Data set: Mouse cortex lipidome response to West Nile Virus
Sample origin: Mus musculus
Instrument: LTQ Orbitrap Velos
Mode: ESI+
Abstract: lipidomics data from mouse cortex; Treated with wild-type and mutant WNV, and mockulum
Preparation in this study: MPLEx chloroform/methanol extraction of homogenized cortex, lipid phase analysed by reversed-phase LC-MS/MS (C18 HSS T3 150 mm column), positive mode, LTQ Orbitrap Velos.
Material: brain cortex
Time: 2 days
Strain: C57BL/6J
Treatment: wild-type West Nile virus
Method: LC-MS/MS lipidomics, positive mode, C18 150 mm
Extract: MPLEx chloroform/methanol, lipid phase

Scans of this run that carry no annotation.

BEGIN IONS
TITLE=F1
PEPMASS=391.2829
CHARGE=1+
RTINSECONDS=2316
279.102 100
148.968 54
113.118 19
167.058 18
261.132 9
373.208 9
260.245 4
335.221 3
374.118 3
307.354 3
345.238 2
284.925 2
294.221 2
356.388 2
END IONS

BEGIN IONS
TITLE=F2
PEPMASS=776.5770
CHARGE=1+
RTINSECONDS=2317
758.593 100
184.047 11
688.297 6
733.620 3
END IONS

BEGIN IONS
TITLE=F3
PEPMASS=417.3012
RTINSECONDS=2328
400.252 100
334.187 50
205.941 23
170.089 9
399.251 6
401.184 4
212.228 4
278.228 3
214.127 3
372.224 2
END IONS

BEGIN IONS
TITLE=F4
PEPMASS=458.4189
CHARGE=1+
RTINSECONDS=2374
325.268 100
174.081 13
326.301 8
440.383 5
END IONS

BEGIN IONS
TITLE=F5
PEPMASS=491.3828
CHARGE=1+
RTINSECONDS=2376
473.336 100
445.516 32
433.374 21
285.271 17
235.175 15
419.420 14
455.482 13
446.398 13
470.736 13
403.185 12
428.134 11
431.993 10
441.321 10
329.193 10
END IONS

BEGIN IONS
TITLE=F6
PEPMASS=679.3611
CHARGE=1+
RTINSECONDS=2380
660.944 100
661.720 98
239.295 71
237.098 69
388.120 67
367.366 66
621.325 62
594.231 59
327.205 54
538.558 52
433.202 46
467.255 44
669.967 44
581.003 42
END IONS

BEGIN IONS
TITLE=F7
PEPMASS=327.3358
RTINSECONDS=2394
98.984 100
174.992 33
233.034 9
266.985 7
251.000 7
133.086 6
229.099 6
267.011 5
105.033 5
164.919 5
209.174 4
95.085 4
162.073 4
END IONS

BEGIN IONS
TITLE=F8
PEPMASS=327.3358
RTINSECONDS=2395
250.939 100
309.228 28
174.976 13
281.239 13
267.151 6
310.318 6
197.036 5
123.005 4
183.233 3
245.015 3
253.252 2
169.159 2
299.310 2
149.078 2
END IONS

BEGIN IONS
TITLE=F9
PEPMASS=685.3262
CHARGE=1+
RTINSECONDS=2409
430.112 100
429.184 36
667.468 12
587.566 12
586.448 11
355.037 11
530.402 11
341.109 10
606.498 8
627.117 8
634.853 8
616.369 6
639.670 6
282.153 6
END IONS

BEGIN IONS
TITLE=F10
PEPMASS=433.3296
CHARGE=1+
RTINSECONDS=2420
275.071 100
141.065 89
289.069 88
320.940 78
322.951 73
293.171 71
127.040 66
307.144 49
318.911 11
416.396 9
210.964 8
208.897 7
321.983 7
149.084 5
END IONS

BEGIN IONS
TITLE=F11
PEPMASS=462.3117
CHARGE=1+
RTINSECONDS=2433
256.225 100
462.307 41
254.213 41
444.276 39
219.993 28
207.017 12
445.313 8
236.236 7
179.013 5
257.257 3
124.991 2
END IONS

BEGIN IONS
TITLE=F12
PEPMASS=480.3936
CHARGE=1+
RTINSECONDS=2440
480.400 100
174.148 29
128.953 7
149.023 4
285.299 3
196.130 3
170.118 3
150.023 3
427.042 3
115.010 3
205.243 3
127.082 2
END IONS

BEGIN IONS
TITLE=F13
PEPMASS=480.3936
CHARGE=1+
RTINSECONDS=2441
435.333 100
434.365 19
462.379 6
463.304 4
417.285 2
END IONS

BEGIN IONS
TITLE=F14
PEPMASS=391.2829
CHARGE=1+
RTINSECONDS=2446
149.017 100
279.135 96
261.056 30
373.368 29
113.087 18
167.068 16
309.265 8
332.072 7
267.918 6
355.401 5
127.998 5
221.109 4
137.138 4
271.107 4
END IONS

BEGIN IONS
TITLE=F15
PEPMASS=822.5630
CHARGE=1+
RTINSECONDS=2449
804.656 100
586.374 19
604.394 15
183.936 14
681.554 13
763.438 11
496.391 5
766.540 5
699.553 5
386.320 5
779.479 4
368.179 4
392.342 4
382.261 4
END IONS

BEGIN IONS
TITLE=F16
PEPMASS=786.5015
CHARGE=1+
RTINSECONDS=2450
768.636 100
645.496 18
568.285 16
743.588 8
663.647 8
725.459 7
742.788 7
184.099 7
727.589 6
688.729 5
769.482 4
662.583 4
730.546 4
520.280 3
END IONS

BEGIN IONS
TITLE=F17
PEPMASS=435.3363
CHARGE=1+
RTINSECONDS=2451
322.875 100
324.840 37
320.917 25
291.115 15
417.336 15
290.181 13
141.051 11
277.169 11
276.158 10
127.114 10
128.114 8
295.196 8
210.910 8
390.348 7
END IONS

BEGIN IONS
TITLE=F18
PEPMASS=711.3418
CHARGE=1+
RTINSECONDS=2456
694.310 100
692.896 8
613.108 6
626.319 5
591.758 4
545.905 4
692.116 4
337.367 3
264.227 3
651.401 3
613.767 3
668.277 3
319.336 2
364.309 2
END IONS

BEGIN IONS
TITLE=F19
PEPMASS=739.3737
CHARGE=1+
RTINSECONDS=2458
375.248 100
720.573 88
598.649 61
597.694 47
721.483 40
694.508 37
693.509 26
364.263 24
640.785 20
183.974 18
344.175 17
655.260 15
653.882 15
313.232 15
END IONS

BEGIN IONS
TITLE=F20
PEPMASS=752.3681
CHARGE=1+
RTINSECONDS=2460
653.631 100
184.007 93
610.600 88
733.689 75
691.980 42
693.532 37
473.417 37
611.574 34
708.598 27
734.445 22
654.595 21
467.399 17
609.639 15
655.610 15
END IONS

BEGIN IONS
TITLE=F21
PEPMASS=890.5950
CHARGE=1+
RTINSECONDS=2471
803.573 100
705.580 26
872.558 23
805.326 14
804.231 11
858.781 9
512.249 7
815.692 7
467.290 7
608.255 7
487.123 6
847.800 6
830.699 6
834.372 5
END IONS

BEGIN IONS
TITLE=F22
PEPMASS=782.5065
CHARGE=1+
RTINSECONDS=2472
219.174 100
260.164 47
346.175 29
184.073 28
303.169 21
146.981 2
END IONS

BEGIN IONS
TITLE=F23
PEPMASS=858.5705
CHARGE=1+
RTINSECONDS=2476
207.998 100
673.513 47
120.966 21
651.530 16
184.073 13
509.205 7
93.069 5
119.085 5
91.054 4
527.634 4
829.414 3
100.908 3
664.872 3
124.144 3
END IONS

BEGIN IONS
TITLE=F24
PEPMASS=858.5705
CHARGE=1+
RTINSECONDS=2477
673.591 100
771.492 26
760.603 14
651.627 10
207.987 7
509.184 4
671.575 2
672.504 2
691.605 2
END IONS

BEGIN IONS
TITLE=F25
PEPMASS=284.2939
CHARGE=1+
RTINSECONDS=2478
266.242 100
284.292 71
248.216 51
267.219 23
249.292 10
265.238 4
199.150 3
227.220 3
247.222 3
156.104 2
213.190 2
164.162 2
136.140 2
185.217 2
END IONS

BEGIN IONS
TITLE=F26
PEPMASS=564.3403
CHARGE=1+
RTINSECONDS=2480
219.174 100
260.164 31
346.175 23
END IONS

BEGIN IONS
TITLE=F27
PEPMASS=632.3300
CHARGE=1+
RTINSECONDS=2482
614.610 100
546.844 96
447.372 89
545.508 84
440.499 67
574.283 60
520.206 52
496.231 49
504.533 47
544.692 45
163.146 44
561.113 44
573.668 42
283.349 41
END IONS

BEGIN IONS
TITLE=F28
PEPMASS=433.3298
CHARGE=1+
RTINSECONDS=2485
275.066 100
289.105 97
141.075 65
127.070 54
320.892 31
307.167 20
322.894 16
293.270 16
148.998 6
288.010 5
416.388 2
318.900 2
END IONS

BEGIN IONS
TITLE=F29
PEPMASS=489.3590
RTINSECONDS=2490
472.356 100
471.389 58
489.353 41
350.337 31
406.303 25
473.351 24
388.279 8
208.026 6
206.008 4
351.353 4
407.242 3
294.309 3
END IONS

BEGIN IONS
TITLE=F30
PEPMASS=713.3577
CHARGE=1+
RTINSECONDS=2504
589.675 100
625.202 83
615.733 80
670.549 80
572.702 75
650.398 53
673.898 53
695.241 51
633.453 50
614.818 50
654.813 46
352.276 39
626.351 32
616.413 31
END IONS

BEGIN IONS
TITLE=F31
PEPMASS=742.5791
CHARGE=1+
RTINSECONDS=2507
601.548 100
724.566 28
644.680 7
679.351 6
725.343 6
524.215 5
562.562 4
645.641 3
580.545 3
599.746 3
659.239 2
678.314 2
626.304 2
END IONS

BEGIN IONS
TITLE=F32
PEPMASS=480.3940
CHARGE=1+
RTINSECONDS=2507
480.401 100
174.148 12
128.953 4
149.024 3
371.988 2
118.034 2
END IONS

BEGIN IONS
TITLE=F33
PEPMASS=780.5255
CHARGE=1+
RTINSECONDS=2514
639.478 100
737.501 16
762.415 14
721.441 11
719.865 8
640.113 8
184.035 7
752.315 6
682.833 5
771.989 4
709.557 4
736.436 3
600.776 3
720.480 3
END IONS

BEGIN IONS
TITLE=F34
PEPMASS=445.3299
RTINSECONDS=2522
307.298 100
428.334 98
139.121 62
429.219 47
141.184 43
427.378 42
287.190 34
362.260 24
289.110 23
305.149 16
400.221 15
207.143 13
206.078 11
85.020 10
END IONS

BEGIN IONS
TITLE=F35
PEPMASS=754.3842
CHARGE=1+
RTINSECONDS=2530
655.651 100
695.521 44
656.649 37
694.395 23
736.733 21
669.560 19
184.052 19
612.673 18
722.201 17
735.598 12
696.555 11
711.723 11
719.470 11
227.105 10
END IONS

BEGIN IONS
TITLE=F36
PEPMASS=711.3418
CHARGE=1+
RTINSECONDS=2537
694.371 100
693.657 30
530.589 22
575.597 21
626.277 11
245.304 9
612.631 9
674.723 9
187.140 7
549.612 7
384.177 7
692.555 7
155.081 7
613.605 6
END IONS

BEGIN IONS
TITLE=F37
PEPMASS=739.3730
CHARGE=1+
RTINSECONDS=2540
721.642 100
694.350 68
680.639 61
641.473 60
720.495 45
640.589 43
597.561 31
645.650 28
703.600 27
469.301 27
679.305 25
730.646 24
722.573 23
598.499 20
END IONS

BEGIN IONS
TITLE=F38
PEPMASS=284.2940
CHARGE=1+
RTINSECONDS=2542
266.236 100
248.247 52
267.212 28
249.223 12
247.211 4
164.170 3
213.251 3
150.181 3
199.227 2
178.133 2
END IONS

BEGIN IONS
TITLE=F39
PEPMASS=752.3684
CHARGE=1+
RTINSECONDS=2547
653.689 100
733.768 81
611.679 51
360.241 49
734.671 40
649.457 37
184.090 36
496.500 29
654.716 25
608.494 24
692.497 20
721.436 19
441.387 17
670.810 16
END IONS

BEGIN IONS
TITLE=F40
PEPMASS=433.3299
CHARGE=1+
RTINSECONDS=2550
275.087 100
289.090 87
320.910 70
141.076 54
127.071 48
322.929 48
293.183 13
148.957 12
307.228 11
99.068 10
208.961 7
210.962 6
287.818 5
318.993 5
END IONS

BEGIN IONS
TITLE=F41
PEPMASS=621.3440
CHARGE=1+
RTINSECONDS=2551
621.345 100
415.173 47
565.276 12
238.994 8
224.987 8
337.228 6
228.992 4
161.029 3
281.087 2
295.106 2
433.208 2
509.178 2
351.290 1
285.136 1
END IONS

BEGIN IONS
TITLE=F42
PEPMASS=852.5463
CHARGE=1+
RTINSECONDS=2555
667.538 100
183.950 64
765.469 44
834.602 22
666.570 9
665.499 9
793.477 7
711.750 5
649.418 5
754.587 4
711.003 3
792.487 3
634.417 3
809.601 3
END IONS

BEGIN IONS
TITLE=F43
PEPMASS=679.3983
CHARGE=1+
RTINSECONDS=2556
621.344 100
340.005 13
184.073 10
415.179 8
653.899 5
105.030 5
150.008 5
508.100 5
168.796 5
282.832 4
121.068 4
100.881 4
333.012 4
END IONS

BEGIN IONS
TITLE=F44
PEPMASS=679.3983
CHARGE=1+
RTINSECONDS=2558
621.462 100
662.544 61
340.972 33
633.507 21
661.637 19
267.201 15
660.717 14
594.077 14
647.118 13
409.183 11
360.173 9
497.105 9
491.424 8
609.270 8
END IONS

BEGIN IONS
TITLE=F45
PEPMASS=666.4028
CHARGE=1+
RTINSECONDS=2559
621.309 100
509.184 43
565.247 13
227.200 11
335.175 10
271.206 9
453.121 8
279.114 8
433.152 6
223.051 3
215.142 2
END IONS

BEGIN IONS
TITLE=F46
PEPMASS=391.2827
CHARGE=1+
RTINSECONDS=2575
391.280 100
279.220 31
373.344 26
200.177 19
148.990 17
355.343 14
363.384 13
306.684 12
293.163 11
181.092 9
205.084 7
335.279 5
256.114 5
END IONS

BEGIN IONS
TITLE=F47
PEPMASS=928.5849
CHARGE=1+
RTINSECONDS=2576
286.990 100
623.502 24
287.993 15
305.000 4
313.273 3
268.979 3
95.085 2
766.441 2
END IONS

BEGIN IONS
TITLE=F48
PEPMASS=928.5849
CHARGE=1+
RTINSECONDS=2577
623.516 100
286.934 55
287.907 6
664.510 5
883.494 5
663.603 4
671.310 2
672.373 2
END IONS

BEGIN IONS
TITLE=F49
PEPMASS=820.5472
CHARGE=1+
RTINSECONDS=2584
184.000 100
496.343 10
482.259 8
481.226 6
460.378 5
761.776 5
459.313 4
802.426 4
582.393 3
END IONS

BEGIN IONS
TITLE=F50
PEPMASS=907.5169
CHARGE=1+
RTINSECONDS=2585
283.018 100
284.022 28
285.023 18
647.490 16
625.508 14
646.488 5
265.007 4
624.506 4
645.485 3
203.052 2
623.501 2
665.502 2
END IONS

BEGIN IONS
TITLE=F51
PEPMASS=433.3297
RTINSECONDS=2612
98.984 100
210.949 25
149.023 21
208.952 16
416.289 7
350.241 6
320.918 4
212.947 3
208.069 3
322.916 3
END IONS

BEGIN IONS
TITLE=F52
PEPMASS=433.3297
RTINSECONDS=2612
320.864 100
322.872 69
318.861 13
275.194 9
210.956 9
289.182 9
208.768 8
416.349 7
148.997 5
141.144 4
350.217 4
321.814 3
415.509 3
307.221 3
END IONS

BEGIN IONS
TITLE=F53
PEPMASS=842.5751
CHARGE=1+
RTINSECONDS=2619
184.073 100
218.018 29
510.207 18
509.201 15
513.234 14
514.237 13
142.947 8
124.937 8
219.022 7
740.524 4
318.378 3
254.136 3
104.107 3
207.997 3
END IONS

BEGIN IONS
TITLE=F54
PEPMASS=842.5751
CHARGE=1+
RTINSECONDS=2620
824.653 100
622.496 66
662.588 62
218.055 61
806.599 57
509.307 57
524.346 54
514.419 45
510.190 40
486.320 37
184.080 37
513.367 33
463.275 32
671.596 27
END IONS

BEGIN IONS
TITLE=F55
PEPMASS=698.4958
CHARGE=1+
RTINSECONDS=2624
654.396 100
389.249 45
185.021 37
181.097 31
187.108 28
203.172 26
619.552 20
197.086 20
375.384 17
164.945 16
161.008 14
499.472 12
371.296 12
331.190 12
END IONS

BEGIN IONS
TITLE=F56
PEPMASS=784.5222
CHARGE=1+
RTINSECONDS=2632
184.073 100
219.173 56
686.427 38
220.176 25
203.142 12
260.163 12
347.176 9
437.335 8
346.176 8
163.113 7
784.515 6
261.167 5
440.308 5
524.662 4
END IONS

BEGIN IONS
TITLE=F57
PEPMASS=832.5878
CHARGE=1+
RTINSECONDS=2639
184.073 100
207.997 71
647.490 26
120.966 18
625.508 13
219.173 12
220.177 11
209.001 9
210.001 8
221.181 5
646.490 5
110.021 4
283.018 3
125.000 3
END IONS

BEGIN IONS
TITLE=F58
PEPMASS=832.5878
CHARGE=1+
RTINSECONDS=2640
647.580 100
745.484 31
814.596 13
220.166 13
734.507 12
625.707 11
219.079 10
646.472 10
208.086 9
184.141 6
221.178 6
744.446 5
645.476 5
222.196 4
END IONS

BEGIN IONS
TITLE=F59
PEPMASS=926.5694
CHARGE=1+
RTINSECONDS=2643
839.519 100
806.633 32
665.598 15
908.590 11
699.541 8
866.745 8
840.385 8
741.655 7
706.430 7
618.618 6
828.750 5
378.395 5
650.592 4
463.200 4
END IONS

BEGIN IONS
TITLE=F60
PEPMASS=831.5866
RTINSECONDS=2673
649.669 100
220.232 48
219.155 39
822.421 35
646.493 35
813.600 30
184.065 29
610.512 20
734.487 20
733.805 15
786.694 14
185.092 14
744.626 13
503.128 13
END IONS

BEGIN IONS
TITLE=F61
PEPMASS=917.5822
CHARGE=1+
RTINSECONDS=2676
469.443 100
732.552 89
613.296 85
599.626 80
470.456 75
885.559 54
819.574 50
319.101 50
542.444 46
873.355 44
875.706 38
471.333 38
880.866 28
605.195 27
END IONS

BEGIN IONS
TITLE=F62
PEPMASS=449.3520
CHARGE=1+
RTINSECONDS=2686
290.058 100
291.148 95
141.135 91
142.161 74
309.215 39
308.149 36
289.180 35
85.097 30
431.399 21
143.190 18
99.114 15
86.100 9
149.071 8
100.069 6
END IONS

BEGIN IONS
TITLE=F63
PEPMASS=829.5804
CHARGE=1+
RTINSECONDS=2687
474.363 100
573.253 45
500.321 21
732.932 9
END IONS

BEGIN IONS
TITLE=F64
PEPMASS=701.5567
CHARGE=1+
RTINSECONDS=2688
184.063 100
683.648 20
391.358 16
390.367 15
258.007 14
157.077 13
389.303 12
281.272 12
185.005 12
684.606 9
169.050 9
221.110 9
365.433 9
323.234 9
END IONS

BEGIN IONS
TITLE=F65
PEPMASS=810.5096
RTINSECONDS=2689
669.633 100
712.542 95
625.633 21
184.092 9
624.547 6
623.601 5
671.499 5
561.605 4
526.341 4
354.360 4
792.514 4
626.906 3
242.110 3
793.693 3
END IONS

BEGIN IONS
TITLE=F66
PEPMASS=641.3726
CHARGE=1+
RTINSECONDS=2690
341.259 100
365.337 67
623.476 55
578.644 47
366.285 45
465.473 41
313.109 39
606.362 38
612.228 31
585.279 31
517.484 30
439.439 27
415.307 27
526.259 23
END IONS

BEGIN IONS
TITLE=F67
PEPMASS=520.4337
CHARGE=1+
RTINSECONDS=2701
503.248 100
502.549 34
457.471 27
390.283 16
511.410 12
516.311 12
492.652 12
439.299 11
177.105 11
463.344 10
466.250 10
391.471 10
475.376 9
460.548 9
END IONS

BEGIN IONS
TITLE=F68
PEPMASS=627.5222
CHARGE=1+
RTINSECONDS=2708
340.269 100
341.251 70
339.273 48
270.206 6
203.114 4
269.232 4
271.277 4
344.249 3
204.199 2
394.370 2
END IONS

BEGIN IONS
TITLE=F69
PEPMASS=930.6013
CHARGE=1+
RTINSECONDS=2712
625.541 100
286.967 58
843.591 8
287.930 8
666.576 6
268.864 4
648.586 3
339.275 2
745.729 2
885.612 2
END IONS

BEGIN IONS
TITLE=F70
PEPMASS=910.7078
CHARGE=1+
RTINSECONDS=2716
725.619 100
650.553 60
648.544 38
649.539 36
628.601 11
282.954 11
812.746 6
892.708 6
285.073 6
647.536 5
678.806 3
854.511 3
284.009 3
723.552 3
END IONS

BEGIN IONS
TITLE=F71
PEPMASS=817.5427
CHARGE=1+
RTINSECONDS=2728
744.467 100
219.053 75
688.369 57
576.272 45
632.420 32
526.357 25
600.640 18
743.433 9
745.328 6
520.147 5
633.126 4
631.777 4
755.726 3
661.446 3
END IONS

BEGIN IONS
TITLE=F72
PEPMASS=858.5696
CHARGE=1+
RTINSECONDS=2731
673.535 100
760.578 13
674.839 9
799.945 8
842.196 6
579.753 6
795.755 5
679.217 5
651.531 5
382.294 5
530.245 5
726.521 5
547.609 4
746.765 4
END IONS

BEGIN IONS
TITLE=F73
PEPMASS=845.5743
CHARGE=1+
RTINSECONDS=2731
219.174 100
576.269 21
470.228 19
163.112 14
184.072 11
107.049 6
179.107 4
448.347 3
845.584 3
364.190 3
482.236 3
END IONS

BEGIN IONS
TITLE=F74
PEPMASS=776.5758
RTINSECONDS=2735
184.088 100
758.681 70
650.470 23
631.058 18
496.416 15
387.141 11
588.587 9
353.177 7
522.256 5
759.329 5
164.957 5
491.212 4
656.839 4
591.593 4
END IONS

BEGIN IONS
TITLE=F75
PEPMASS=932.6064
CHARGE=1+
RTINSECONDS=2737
627.570 100
626.516 53
625.583 22
887.600 5
286.991 4
667.566 4
747.636 3
915.041 3
339.306 2
288.022 2
END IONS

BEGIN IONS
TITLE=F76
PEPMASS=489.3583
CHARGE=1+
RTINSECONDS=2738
472.367 100
471.391 58
350.354 46
406.283 22
473.415 14
207.996 9
206.089 5
388.397 5
170.143 3
220.211 3
351.432 2
179.133 2
407.437 2
END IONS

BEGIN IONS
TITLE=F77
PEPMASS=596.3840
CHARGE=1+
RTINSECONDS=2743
439.202 100
495.265 52
383.140 12
551.328 9
END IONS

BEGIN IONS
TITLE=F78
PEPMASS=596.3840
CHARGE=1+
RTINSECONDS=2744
551.451 100
539.086 32
342.207 23
578.756 20
495.552 8
END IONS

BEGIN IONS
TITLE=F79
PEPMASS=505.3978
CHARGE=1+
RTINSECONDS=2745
487.484 100
460.393 97
337.399 44
459.670 21
444.506 21
461.336 20
386.292 19
269.051 15
202.119 14
161.026 12
488.594 12
384.688 11
309.333 8
452.294 8
END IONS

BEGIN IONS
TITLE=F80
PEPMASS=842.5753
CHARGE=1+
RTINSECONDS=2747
718.605 100
720.521 30
821.089 16
574.292 15
758.424 10
417.206 8
741.703 8
744.592 7
824.113 5
719.531 3
END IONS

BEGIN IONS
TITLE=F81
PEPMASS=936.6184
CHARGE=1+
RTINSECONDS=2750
918.663 100
663.710 28
818.729 27
656.472 26
649.689 25
901.007 22
751.753 21
372.147 19
908.401 18
560.335 18
842.777 17
874.045 17
727.438 16
788.018 16
END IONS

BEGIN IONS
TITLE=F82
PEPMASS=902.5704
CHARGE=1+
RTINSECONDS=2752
843.543 100
719.627 17
842.664 16
717.813 6
718.654 5
815.955 2
END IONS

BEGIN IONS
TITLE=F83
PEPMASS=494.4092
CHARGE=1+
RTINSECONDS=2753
449.405 100
448.357 19
439.392 8
476.430 8
477.534 6
436.448 3
END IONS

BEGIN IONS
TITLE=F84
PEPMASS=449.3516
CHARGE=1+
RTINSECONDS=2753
291.096 100
290.094 97
141.073 54
289.114 42
142.040 41
431.447 14
143.087 12
99.065 11
308.247 8
309.231 6
149.023 5
313.231 5
314.134 4
403.406 4
END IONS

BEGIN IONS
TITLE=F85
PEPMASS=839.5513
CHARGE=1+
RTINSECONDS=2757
816.981 100
698.594 74
807.620 68
652.730 64
699.643 63
783.442 57
518.461 55
726.813 44
654.648 42
732.399 41
595.538 38
780.322 36
735.575 29
709.559 26
END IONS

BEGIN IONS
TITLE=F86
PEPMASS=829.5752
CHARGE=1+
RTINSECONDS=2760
786.614 100
731.349 86
705.794 49
820.491 46
811.681 44
562.673 41
812.612 37
610.285 35
645.332 31
770.608 30
673.668 28
523.353 23
528.456 19
706.691 18
END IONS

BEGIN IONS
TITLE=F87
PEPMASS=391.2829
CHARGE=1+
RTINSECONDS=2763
148.969 100
279.199 73
260.826 71
167.100 69
157.104 29
374.300 29
373.375 29
304.203 28
204.217 27
321.118 15
113.145 7
195.127 5
345.136 4
END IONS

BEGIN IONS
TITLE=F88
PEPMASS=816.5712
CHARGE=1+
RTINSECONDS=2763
599.491 100
198.968 15
361.429 10
559.188 7
798.469 6
786.414 5
675.345 5
759.554 4
431.427 4
547.323 4
313.225 4
600.179 3
421.427 3
799.703 3
END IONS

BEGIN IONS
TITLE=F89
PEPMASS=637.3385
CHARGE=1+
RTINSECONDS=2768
432.213 100
581.235 79
431.245 73
375.073 37
376.093 32
368.245 11
386.226 9
582.291 9
281.181 8
312.144 8
367.329 7
311.122 7
385.253 6
418.260 5
END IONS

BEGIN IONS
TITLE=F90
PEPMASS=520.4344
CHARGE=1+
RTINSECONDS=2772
442.361 100
403.017 94
477.190 76
503.068 72
439.459 64
492.430 51
482.776 45
489.266 45
107.072 45
396.268 37
313.362 34
503.686 33
475.367 27
264.306 25
END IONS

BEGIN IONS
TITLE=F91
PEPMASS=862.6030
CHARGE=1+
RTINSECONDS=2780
677.564 100
775.599 30
764.516 19
676.645 11
679.245 10
819.160 9
722.533 8
655.619 8
675.555 8
803.565 8
844.764 7
777.492 6
700.691 6
770.699 6
END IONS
